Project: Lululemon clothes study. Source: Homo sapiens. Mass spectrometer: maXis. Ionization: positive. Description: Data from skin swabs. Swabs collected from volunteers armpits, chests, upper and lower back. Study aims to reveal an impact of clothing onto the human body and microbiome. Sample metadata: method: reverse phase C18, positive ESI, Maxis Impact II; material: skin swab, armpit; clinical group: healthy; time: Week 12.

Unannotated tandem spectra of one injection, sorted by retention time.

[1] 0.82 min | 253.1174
95.048:7 99.118:8 105.022:6 139.051:15 147.122:7 153.056:8 154.095:6 169.124:6 177.067:7 199.928:8 217.157:9 230.135:8 235.052:9 235.076:8 235.113:8 236.128:9 244.145:6 253.120:100

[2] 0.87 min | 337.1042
105.069:14 120.082:20 121.038:12 122.099:11 145.057:18 182.087:7 234.098:16 319.118:19 319.161:5 337.105:100

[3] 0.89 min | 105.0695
105.032:19 105.069:100

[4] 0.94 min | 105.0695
105.030:11 105.070:100

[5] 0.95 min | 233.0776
95.060:26 101.054:26 143.109:18 173.094:23 181.082:24 188.120:19 190.994:17 199.097:22 205.041:17 207.007:13 213.935:21 216.081:12 216.114:25 217.057:16 233.076:100

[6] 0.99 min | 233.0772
85.049:24 95.060:22 108.081:23 132.030:20 133.087:26 147.089:22 173.083:20 181.070:9 188.121:24 197.075:19 197.097:18 217.137:18 233.080:100

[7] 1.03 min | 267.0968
99.040:8 106.082:6 112.055:7 124.045:10 124.085:9 130.049:9 132.069:8 145.050:7 169.043:7 193.124:8 209.112:8 221.075:7 225.021:8 245.045:9 249.087:6 249.146:7 263.072:7 267.095:100

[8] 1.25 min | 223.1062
120.036:24 120.081:43 132.053:19 132.101:18 166.087:100 177.074:27 177.099:62 191.071:21 200.974:13 204.097:29 205.093:28 206.102:23 223.104:91

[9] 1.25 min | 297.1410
121.084:51 175.146:27 182.065:100 218.147:37 229.060:49 237.185:80 270.950:61 279.131:51

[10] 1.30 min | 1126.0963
102.884:7 118.064:7 146.056:8 159.093:8 188.071:43 189.074:15 190.059:6 205.098:100 206.099:9 279.953:6 384.078:6 789.983:7 921.919:11 922.008:32 922.926:6 923.009:17 924.028:6 977.767:6

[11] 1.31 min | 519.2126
170.047:27 174.030:13 175.035:25 188.072:100 189.070:11 191.079:18 194.008:17 205.066:17 205.099:62 206.103:21 214.127:11 245.112:27 258.025:13 289.062:13 295.189:23 316.118:20 319.989:17 386.220:16

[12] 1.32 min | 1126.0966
142.062:8 144.079:8 144.166:8 146.061:8 187.998:11 188.070:100 189.071:15 205.097:95 206.096:10 236.964:9 250.928:8 630.693:9 701.272:10 789.998:7 813.806:8 922.013:41 922.331:10 923.013:13

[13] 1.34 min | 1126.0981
188.070:68 189.075:25 205.097:100 205.143:9 206.098:13 207.096:11 249.058:8 370.088:8 379.177:8 431.951:8 565.944:9 567.869:8 620.125:10 789.986:10 922.015:30 922.864:7 922.924:10 1028.251:8

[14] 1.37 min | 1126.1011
160.092:14 168.138:17 188.073:81 189.069:29 205.097:100 261.134:18 304.093:17 341.938:17 482.999:14 559.081:14 569.037:18 650.603:14 677.958:17 879.542:17 921.942:16 922.017:64 924.014:18 1051.260:20

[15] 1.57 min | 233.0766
101.058:10 105.032:13 141.067:12 187.103:4 190.134:9 196.114:5 215.095:11 215.133:10 217.107:10 218.108:13 233.075:100

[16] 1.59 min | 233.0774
119.082:9 120.082:9 125.098:8 139.073:12 188.118:16 190.134:23 191.140:9 197.122:12 215.134:19 215.204:11 217.039:16 233.079:100

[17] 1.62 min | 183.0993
121.066:15 124.949:12 137.059:11 153.051:10 155.050:15 159.934:14 159.971:17 160.062:9 162.003:16 164.116:13 183.098:100

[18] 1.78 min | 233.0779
94.074:10 160.024:26 173.078:19 190.131:25 197.114:25 217.051:15 217.139:12 233.080:100

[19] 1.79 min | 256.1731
90.061:20 94.068:12 95.081:14 107.069:22 134.086:22 139.073:12 139.111:15 149.124:11 163.085:20 177.111:28 191.107:17 195.124:15 227.124:11 232.923:11 237.087:12 237.222:10 239.150:100 240.151:33

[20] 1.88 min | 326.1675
125.089:91 138.105:63 152.091:89 156.081:74 166.061:100 179.124:91 181.085:63 229.154:66 241.922:86 249.124:69 257.063:86 263.088:86 267.086:80 285.061:54 297.164:91 307.127:60 308.170:80 309.206:69

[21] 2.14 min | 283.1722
89.060:19 107.071:43 114.098:15 124.038:19 133.059:25 133.085:100 146.061:18 177.114:67 195.125:27 205.132:17 221.143:22 236.079:24 243.057:17 245.045:19 254.153:25 255.091:19 256.132:21 265.156:23

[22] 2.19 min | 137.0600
97.060:17 137.060:100

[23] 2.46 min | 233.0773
98.965:11 110.059:12 116.990:13 142.003:9 163.026:15 179.113:11 186.148:11 193.086:11 199.117:15 211.159:3 215.128:12 215.151:5 215.245:5 227.123:9 233.078:100

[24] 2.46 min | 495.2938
86.095:20 161.074:26 169.134:25 201.115:21 209.089:21 225.057:19 225.091:30 230.089:19 253.097:18 281.100:19 284.164:19 336.151:23 350.174:41 372.090:20 457.151:20 466.201:22 466.266:38 495.295:100

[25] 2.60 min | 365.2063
119.087:17 129.058:17 143.109:19 156.078:24 182.975:20 193.091:20 225.090:20 237.034:17 268.112:17 299.196:17 319.192:18 346.201:21 347.159:18 347.193:24 348.204:19 355.973:17 363.171:18 365.206:100

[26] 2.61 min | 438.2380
86.095:67 115.081:67 164.052:67 171.030:54 172.057:56 189.039:65 197.984:62 203.057:67 221.113:100 225.102:73 255.132:65 257.101:56 267.161:56 281.070:58 329.149:56 365.116:75 365.181:58 405.162:56

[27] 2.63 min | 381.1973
107.085:58 139.050:100 151.071:62 165.059:53 165.072:64 173.125:67 173.154:58 176.967:62 200.199:55 235.064:53 269.079:53 282.103:55 283.175:55 335.151:60 338.233:53 363.188:89 364.672:58 379.191:55

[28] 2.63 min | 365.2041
107.083:59 112.089:76 120.087:69 130.074:63 139.050:94 147.050:71 151.115:65 167.146:61 187.101:61 203.083:75 226.920:61 289.157:88 305.175:76 318.133:61 329.185:100 336.185:80 347.195:80 348.195:65

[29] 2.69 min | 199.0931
86.066:14 109.102:13 123.082:8 155.069:11 163.072:10 165.092:9 169.085:10 181.084:15 183.104:6 185.117:5 189.045:7 191.024:12 199.093:100

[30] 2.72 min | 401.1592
156.078:47 167.072:44 176.075:49 182.038:50 191.052:46 226.146:49 240.169:84 249.116:44 249.152:44 310.078:44 321.105:44 331.151:100 357.135:44 371.150:49 383.151:75 384.168:50 384.199:47 399.195:51

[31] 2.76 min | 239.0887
95.085:7 98.036:7 105.034:8 107.085:7 117.089:11 141.095:10 163.074:7 164.075:8 181.091:11 189.089:7 191.103:11 195.147:9 199.093:8 220.060:13 220.106:11 222.124:7 233.025:7 239.088:100

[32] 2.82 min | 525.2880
86.095:20 121.064:19 151.034:18 161.046:26 169.059:20 175.127:19 181.049:46 185.084:19 199.076:25 219.103:45 237.108:21 267.156:23 279.141:22 283.080:22 283.157:31 284.160:22 309.141:23 525.285:100

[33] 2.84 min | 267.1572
93.068:21 95.083:22 99.080:19 137.098:19 141.093:26 159.081:22 171.082:26 189.093:19 191.109:23 208.166:20 231.133:31 248.091:20 249.071:21 249.113:100 249.140:22 257.089:19 258.188:19 267.156:85

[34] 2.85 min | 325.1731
85.100:22 109.069:31 114.041:20 121.038:20 123.106:23 127.077:20 137.997:22 139.054:30 163.130:20 167.079:25 195.092:26 203.080:20 211.075:23 214.054:23 301.107:25 306.111:20 306.154:24 325.173:100

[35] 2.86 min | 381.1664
89.059:53 99.046:45 101.008:47 127.088:42 193.105:45 217.072:53 229.151:59 237.120:44 269.147:68 284.053:59 291.193:53 305.136:58 306.135:58 323.221:47 345.151:62 363.150:100 366.190:45 379.250:44

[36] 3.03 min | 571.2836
111.043:13 167.071:29 181.048:25 193.085:27 227.092:13 233.128:14 238.118:14 268.162:12 303.160:13 307.150:17 309.143:100 310.147:34 337.109:12 343.103:16 343.202:12 405.185:14 406.198:16 423.200:62

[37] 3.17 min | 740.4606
131.102:30 133.087:38 175.090:26 179.071:23 217.098:29 239.145:22 243.082:27 268.105:27 268.742:26 318.182:33 337.178:32 355.113:22 393.222:23 468.659:26 528.137:26 585.226:27 738.652:29 740.455:100

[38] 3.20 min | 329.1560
127.113:14 141.095:14 149.040:13 149.060:25 151.037:14 163.071:12 204.157:14 211.073:22 256.201:13 286.090:12 291.095:12 297.190:13 303.083:15 311.093:24 312.132:14 321.654:16 327.229:13 329.157:100

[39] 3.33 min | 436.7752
89.058:38 110.076:31 127.046:25 133.085:100 177.112:57 210.148:25 218.065:27 227.133:25 257.137:30 258.102:27 275.130:30 283.183:34 315.181:44 333.172:29 338.105:28 363.274:31 416.250:44 434.203:27

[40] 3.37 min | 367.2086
86.099:8 125.095:7 179.111:10 195.028:9 213.135:8 233.119:8 251.127:59 252.130:17 265.142:7 291.161:9 293.134:12 294.141:18 323.193:9 335.145:9 349.183:11 349.210:12 365.193:15 367.210:100

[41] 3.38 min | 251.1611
95.081:21 107.083:22 121.110:15 137.084:19 139.033:15 161.097:18 164.114:20 175.109:39 175.133:12 189.073:20 210.070:18 216.128:18 223.099:16 232.075:16 233.154:19 234.150:31 242.117:26 251.162:100

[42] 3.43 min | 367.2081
113.058:11 159.053:12 167.063:12 196.092:14 205.126:15 235.091:11 239.043:11 240.091:12 251.079:12 251.122:35 273.075:11 286.121:12 307.181:11 309.128:11 349.207:17 360.156:12 365.193:33 367.210:100

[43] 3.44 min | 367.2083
91.054:27 117.089:24 123.081:26 163.112:24 168.071:22 177.051:23 215.110:23 250.140:24 251.127:54 267.128:24 291.155:26 293.140:24 331.189:28 349.206:29 365.152:68 365.188:34 365.212:41 367.208:100

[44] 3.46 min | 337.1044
95.087:28 109.041:20 123.051:23 130.074:20 140.064:20 163.077:23 179.073:24 215.128:23 222.073:23 241.129:23 249.174:27 251.092:20 292.152:23 303.187:20 320.146:24 335.184:51 335.213:20 337.100:100

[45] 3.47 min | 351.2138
109.069:16 138.930:12 139.045:10 151.034:14 165.064:12 205.165:10 221.027:11 271.061:12 274.178:11 277.094:11 293.136:11 298.235:12 305.097:11 332.179:12 333.109:12 343.194:13 349.199:17 351.212:100

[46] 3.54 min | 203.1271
81.062:16 121.100:13 139.112:41 185.114:15 187.138:17 203.125:100

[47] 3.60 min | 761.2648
167.070:12 180.783:9 181.049:100 182.055:14 199.055:17 205.063:9 217.085:10 235.099:9 339.117:11 343.103:31 344.108:11 351.131:10 384.157:11 401.157:21 402.172:9 443.168:11 586.320:10 759.133:9

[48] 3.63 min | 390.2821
93.070:17 134.049:20 179.079:14 181.048:15 186.159:22 219.134:20 221.092:17 241.142:17 251.096:17 276.177:17 327.136:17 331.179:15 336.177:16 360.179:16 372.133:17 373.183:24 374.194:18 390.283:100

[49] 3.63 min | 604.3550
89.062:26 133.086:100 166.089:30 167.143:32 177.116:37 183.067:31 187.152:27 189.101:31 195.109:29 202.145:26 254.115:29 307.231:26 351.195:32 371.081:33 398.151:29 530.319:27 602.616:28 604.352:36

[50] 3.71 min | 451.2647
89.059:59 109.106:24 110.069:23 124.078:26 133.086:73 173.107:28 175.096:23 177.115:100 193.139:26 221.127:52 243.150:30 245.104:26 251.132:24 290.215:24 295.090:23 435.266:35 449.254:61 451.268:82

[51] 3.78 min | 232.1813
95.058:7 96.070:5 104.997:10 133.130:8 138.130:6 181.019:5 188.189:2 197.044:8 197.116:8 211.098:2 215.090:4 215.128:5 217.107:7 217.136:5 219.089:6 232.180:100

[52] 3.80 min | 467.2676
107.077:15 133.089:18 139.047:34 169.167:16 181.104:17 231.138:14 239.139:14 266.185:14 267.180:16 277.151:18 295.148:17 295.227:20 328.148:15 329.179:14 368.262:15 433.107:14 465.254:35 467.274:100

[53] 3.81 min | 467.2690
128.078:19 139.050:32 181.091:19 187.111:17 193.125:16 231.136:16 241.065:18 245.881:16 327.172:18 349.170:16 355.110:16 385.243:16 393.242:18 447.225:16 447.722:22 465.247:50 465.284:23 467.273:100

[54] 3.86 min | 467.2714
91.056:11 131.077:10 139.051:28 161.125:11 165.051:11 231.139:11 267.126:18 271.065:11 293.208:11 302.086:11 305.123:11 318.179:11 393.203:11 446.295:11 449.261:22 450.280:12 465.257:23 467.271:100

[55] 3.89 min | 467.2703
99.043:20 103.072:14 133.085:13 139.051:19 165.098:12 166.084:12 191.181:11 221.131:15 251.161:15 285.179:12 347.080:13 360.209:13 415.244:12 447.214:11 449.256:18 465.212:11 465.258:16 467.271:100

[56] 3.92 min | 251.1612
83.088:13 96.080:9 101.060:9 109.067:8 111.079:10 117.087:8 135.116:7 151.103:8 152.116:11 152.844:6 169.121:9 175.130:7 204.137:14 233.105:11 234.124:11 251.160:100

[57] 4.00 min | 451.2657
109.098:20 151.074:22 152.057:21 171.116:23 211.090:23 211.127:20 216.093:28 221.155:20 230.119:20 233.077:20 268.128:19 336.184:22 337.186:20 416.208:20 434.257:47 436.308:25 449.263:75 451.262:100

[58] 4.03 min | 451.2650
165.044:22 167.074:18 181.082:24 189.125:19 238.115:24 243.163:19 251.122:23 257.099:19 287.129:21 289.166:20 310.135:19 335.188:85 393.225:24 432.271:26 436.800:25 449.200:19 449.262:48 451.269:100

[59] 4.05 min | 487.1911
105.069:5 107.085:6 165.115:7 173.078:6 177.059:7 178.060:9 180.082:5 231.127:7 233.160:6 251.134:6 261.113:15 264.133:6 294.078:6 325.142:100 326.145:22 369.242:6 452.261:6 485.301:9

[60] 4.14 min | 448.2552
141.065:56 149.097:53 171.105:60 227.126:91 233.080:58 243.105:53 263.065:67 283.157:61 289.147:56 290.093:61 299.151:56 308.196:53 315.120:72 319.103:54 340.679:65 429.207:100 433.298:54 435.157:56
